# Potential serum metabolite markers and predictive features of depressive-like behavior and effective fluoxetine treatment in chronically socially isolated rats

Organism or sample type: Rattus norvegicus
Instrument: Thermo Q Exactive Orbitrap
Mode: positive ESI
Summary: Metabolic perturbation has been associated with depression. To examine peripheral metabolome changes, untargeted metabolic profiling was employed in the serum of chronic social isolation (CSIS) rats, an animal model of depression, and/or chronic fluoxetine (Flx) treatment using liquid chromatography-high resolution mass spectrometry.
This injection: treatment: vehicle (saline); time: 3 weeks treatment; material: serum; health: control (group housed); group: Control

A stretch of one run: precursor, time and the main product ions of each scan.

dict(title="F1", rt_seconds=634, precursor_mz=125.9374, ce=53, mzs=[84.9115], intensities=[1000])

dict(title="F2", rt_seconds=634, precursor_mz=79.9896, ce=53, mzs=[51.1759,54.9095,58.3098,59.4096,62.5737,62.8014,65.9098,67.5610], intensities=[813,950,933,1000,966,974,896,884])

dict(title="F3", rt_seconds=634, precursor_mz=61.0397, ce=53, mzs=[61.0401,61.0532], intensities=[1000,127])

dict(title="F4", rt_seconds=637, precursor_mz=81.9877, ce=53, mzs=[54.5845,55.0378,60.1329,69.4380], intensities=[644,1000,555,620])

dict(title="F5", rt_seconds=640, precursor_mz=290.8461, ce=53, mzs=[91.9520,105.8701,106.0709,122.9248,206.8866], intensities=[29,21,22,1000,248])

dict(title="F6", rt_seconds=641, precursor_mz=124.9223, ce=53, mzs=[50.1398,50.4115,57.8588,59.1588,60.4155,68.2536,97.6823,98.9994], intensities=[680,654,627,764,720,749,771,1000])

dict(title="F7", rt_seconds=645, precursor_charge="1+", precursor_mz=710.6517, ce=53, mzs=[63.0617,91.9494,101.0790,122.9249,123.0978,229.8014,290.8483,323.0916,458.7716,542.7316], intensities=[25,103,30,1000,28,33,83,32,365,213])

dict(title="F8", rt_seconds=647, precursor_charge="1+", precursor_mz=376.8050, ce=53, mzs=[52.6891,75.2360,89.4924,91.9526,97.3923,193.6834,195.1325,198.3145,213.6578,348.9162], intensities=[297,505,394,1000,440,578,403,563,406,498])

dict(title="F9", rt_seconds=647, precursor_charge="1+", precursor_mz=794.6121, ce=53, mzs=[91.9481,91.9544,95.0580,122.9249,138.1012,209.9880,458.7690,542.7338,562.9748], intensities=[168,113,53,1000,59,70,175,363,73])

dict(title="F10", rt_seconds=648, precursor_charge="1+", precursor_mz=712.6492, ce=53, mzs=[122.9246,124.9232,313.2248,460.7697,544.7237], intensities=[1000,285,112,305,204])

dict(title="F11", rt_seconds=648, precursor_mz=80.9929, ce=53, mzs=[50.1258,53.9979,54.0343,58.2042,59.2086,60.1158,60.3215,76.3032], intensities=[34,137,1000,33,31,34,33,42])

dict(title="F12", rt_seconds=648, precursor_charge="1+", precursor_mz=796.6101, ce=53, mzs=[65.9785,91.9486,122.9248,122.9881,124.9223,191.9982,424.7478,511.6569,542.7365,544.7326], intensities=[106,411,1000,116,168,124,135,123,212,314])

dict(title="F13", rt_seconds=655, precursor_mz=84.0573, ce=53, mzs=[52.5324,56.0499,60.4102,63.1221], intensities=[163,1000,202,175])

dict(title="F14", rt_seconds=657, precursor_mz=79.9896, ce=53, mzs=[53.0027,67.0237], intensities=[1000,944])

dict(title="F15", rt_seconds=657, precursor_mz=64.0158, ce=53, mzs=[64.0185], intensities=[1000])

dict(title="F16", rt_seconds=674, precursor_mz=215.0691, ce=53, mzs=[50.7100,51.5513,56.2503,64.0008,72.0811,87.7335,90.0553,104.2066,109.4772], intensities=[124,172,143,133,1000,156,713,168,166])

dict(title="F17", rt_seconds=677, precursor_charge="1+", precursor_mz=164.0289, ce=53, mzs=[62.9821,120.0035,164.0298], intensities=[1000,407,301])

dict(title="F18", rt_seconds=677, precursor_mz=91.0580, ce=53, mzs=[73.0846,91.0588], intensities=[310,1000])

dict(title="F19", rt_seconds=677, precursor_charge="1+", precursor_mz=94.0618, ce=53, mzs=[60.2707,75.4758,75.8716,80.5836,89.3085,94.0622], intensities=[430,522,464,595,518,1000])

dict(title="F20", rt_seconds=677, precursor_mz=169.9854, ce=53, mzs=[66.0369,66.7935,70.7272,74.3768,90.8988,106.8283,168.4000,169.9859], intensities=[379,450,430,448,381,581,406,1000])

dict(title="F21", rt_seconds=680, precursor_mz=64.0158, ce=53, mzs=[61.0081], intensities=[1000])

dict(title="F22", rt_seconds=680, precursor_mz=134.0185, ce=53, mzs=[62.5506,91.9499,110.0116,134.0193], intensities=[94,127,93,1000])

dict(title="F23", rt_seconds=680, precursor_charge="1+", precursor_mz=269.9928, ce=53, mzs=[134.0192], intensities=[1000])

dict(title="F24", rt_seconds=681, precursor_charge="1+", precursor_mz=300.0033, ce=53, mzs=[62.9821,120.0036,164.0299,232.0175], intensities=[1000,489,965,25])

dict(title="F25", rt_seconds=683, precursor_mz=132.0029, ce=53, mzs=[87.0555,90.0553,114.0665], intensities=[50,1000,25])

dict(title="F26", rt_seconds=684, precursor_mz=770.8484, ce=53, mzs=[90.9769,158.9645,226.9514,362.9266,430.9141,498.9023,566.8898,634.8774,702.8651], intensities=[1000,316,69,45,95,173,113,125,47])

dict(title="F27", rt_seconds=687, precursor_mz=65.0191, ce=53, mzs=[56.3991], intensities=[1000])

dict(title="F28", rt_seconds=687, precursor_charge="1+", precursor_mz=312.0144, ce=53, mzs=[62.9821,86.9932,134.0191,158.0307,176.0183,176.0411,176.0643,244.0290], intensities=[98,167,581,112,21,1000,21,141])

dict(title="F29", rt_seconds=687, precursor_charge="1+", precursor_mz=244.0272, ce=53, mzs=[71.0385,86.9933,91.9527,111.0854,134.0193,158.0311,176.0410,214.8584], intensities=[55,133,68,56,594,90,1000,67])

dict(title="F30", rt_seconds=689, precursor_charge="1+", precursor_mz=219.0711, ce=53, mzs=[62.9822,77.9442,82.0875,91.9529,168.2096,219.0726], intensities=[124,99,107,363,114,1000])

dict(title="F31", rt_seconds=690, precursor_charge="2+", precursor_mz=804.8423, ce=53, mzs=[158.9645,226.9520,430.9154,702.8657,770.8553,838.8403,906.8266,974.8154,1042.8007,1110.7915], intensities=[800,1000,219,244,232,210,232,184,194,283])

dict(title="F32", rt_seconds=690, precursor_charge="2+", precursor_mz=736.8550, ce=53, mzs=[158.9644,226.9519,362.9272,430.9140,634.8762,702.8626,770.8525,838.8359,906.8202,974.8128], intensities=[1000,953,180,236,167,180,224,247,157,209])

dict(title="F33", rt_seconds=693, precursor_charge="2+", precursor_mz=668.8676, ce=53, mzs=[158.9645,226.9520,430.9144,498.9008,566.8874,634.8783,702.8621,770.8527,838.8366,974.8054], intensities=[1000,776,364,129,169,218,235,238,265,136])

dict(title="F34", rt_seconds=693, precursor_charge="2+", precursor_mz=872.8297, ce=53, mzs=[158.9645,226.9520,430.9164,770.8496,838.8376,906.8279,1042.8018,1110.7900,1178.7762,1246.7667], intensities=[595,1000,157,182,177,162,191,186,204,227])

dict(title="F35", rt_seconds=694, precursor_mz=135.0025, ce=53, mzs=[54.9124,61.0662,69.6179,81.2726,104.0929], intensities=[857,958,928,1000,949])

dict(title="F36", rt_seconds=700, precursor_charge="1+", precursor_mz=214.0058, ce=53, mzs=[53.5215,62.4558,63.5639,79.1612,81.2376,139.2706,173.0304,214.0075], intensities=[85,86,77,87,82,95,268,1000])

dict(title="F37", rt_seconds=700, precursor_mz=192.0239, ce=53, mzs=[62.9821,118.0623,170.1166,174.9974,192.0253], intensities=[555,397,339,382,1000])

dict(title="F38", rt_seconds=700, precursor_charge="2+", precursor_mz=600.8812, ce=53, mzs=[90.9770,91.9485,158.9644,171.2262,226.9519,297.7893,413.0989,438.8905,455.5010,702.8595], intensities=[1000,607,561,235,351,243,239,296,242,316])

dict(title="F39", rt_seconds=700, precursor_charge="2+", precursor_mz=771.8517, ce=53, mzs=[158.9646,159.9673,214.0066,226.9521,430.9181,498.9069,499.9066,567.8940,635.8770,703.8633], intensities=[1000,213,255,541,136,193,479,331,783,384])

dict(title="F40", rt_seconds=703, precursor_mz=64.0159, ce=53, mzs=[54.8474,60.9334], intensities=[1000,788])

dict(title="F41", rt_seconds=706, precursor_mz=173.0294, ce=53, mzs=[57.0575,57.9930,59.9065,86.0967,90.9768,91.9504,104.9921,110.9766,173.0302], intensities=[52,45,43,314,337,194,52,46,1000])

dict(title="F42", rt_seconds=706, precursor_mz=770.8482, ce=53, mzs=[62.9820,90.9770,158.9646,226.9517,362.9263,430.9145,498.9016,566.8912,634.8755,702.8670], intensities=[22,1000,296,53,39,74,161,117,128,41])

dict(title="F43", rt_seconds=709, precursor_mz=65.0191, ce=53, mzs=[54.9225,62.6165], intensities=[873,1000])

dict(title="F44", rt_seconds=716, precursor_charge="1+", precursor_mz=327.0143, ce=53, mzs=[62.9821,173.0302,191.0409,259.0285,281.0104], intensities=[57,98,1000,33,23])

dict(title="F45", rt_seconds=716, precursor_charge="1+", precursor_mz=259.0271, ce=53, mzs=[62.9822,91.9520,156.0969,173.0305,191.0409], intensities=[50,37,21,91,1000])

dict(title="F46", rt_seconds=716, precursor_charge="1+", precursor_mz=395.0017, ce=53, mzs=[62.9821,91.9529,173.0303,191.0409,259.0295,327.0164], intensities=[64,25,81,1000,42,364])

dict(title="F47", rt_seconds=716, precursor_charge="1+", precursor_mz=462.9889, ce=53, mzs=[62.9822,91.9480,91.9535,173.0303,191.0408,281.0112,327.0156], intensities=[56,27,28,100,1000,30,397])

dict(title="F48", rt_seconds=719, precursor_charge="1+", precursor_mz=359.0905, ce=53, mzs=[62.9821,173.0302,191.0409,359.0922], intensities=[52,128,1000,469])

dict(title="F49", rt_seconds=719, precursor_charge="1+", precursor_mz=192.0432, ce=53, mzs=[57.0392,58.9582,62.9822,151.0486,174.0330,192.0445], intensities=[35,36,104,341,159,1000])

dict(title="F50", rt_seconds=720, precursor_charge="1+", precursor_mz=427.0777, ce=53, mzs=[62.9822,173.0304,191.0408,359.0921,381.0738,427.0804], intensities=[55,122,1000,335,146,283])

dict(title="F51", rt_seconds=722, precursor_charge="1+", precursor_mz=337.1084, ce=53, mzs=[173.0312,191.0409,245.7958,328.3177], intensities=[115,1000,59,64])

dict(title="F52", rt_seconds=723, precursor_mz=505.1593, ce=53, mzs=[57.9056,191.0413,244.9631,247.2778,359.0923,473.9007], intensities=[579,1000,565,623,811,633])

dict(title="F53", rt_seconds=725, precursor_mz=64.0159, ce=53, mzs=[50.5340,51.1595,57.9585,58.6509,58.7936,59.7832], intensities=[702,886,1000,911,801,833])

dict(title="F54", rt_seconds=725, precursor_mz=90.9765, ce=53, mzs=[51.9567,59.7289,73.0844,76.8347,82.1766,84.6129,87.4435], intensities=[591,678,873,690,708,1000,802])

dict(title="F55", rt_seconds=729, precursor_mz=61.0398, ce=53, mzs=[50.2986,61.0401], intensities=[18,1000])

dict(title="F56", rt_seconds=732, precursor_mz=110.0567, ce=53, mzs=[63.0486,92.0468,110.0602], intensities=[1000,123,41])

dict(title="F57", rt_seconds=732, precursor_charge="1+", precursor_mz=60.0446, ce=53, mzs=[60.0449,60.0561,60.0812], intensities=[1000,541,85])

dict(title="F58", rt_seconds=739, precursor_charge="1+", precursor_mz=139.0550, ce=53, mzs=[65.9473,77.0277,92.0466,92.1105,125.1234], intensities=[102,1000,585,281,114])

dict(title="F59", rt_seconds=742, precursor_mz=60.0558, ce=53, mzs=[60.0449,60.0561,60.0812], intensities=[137,1000,129])

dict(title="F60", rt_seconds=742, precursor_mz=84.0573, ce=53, mzs=[56.0499,78.9262], intensities=[1000,111])
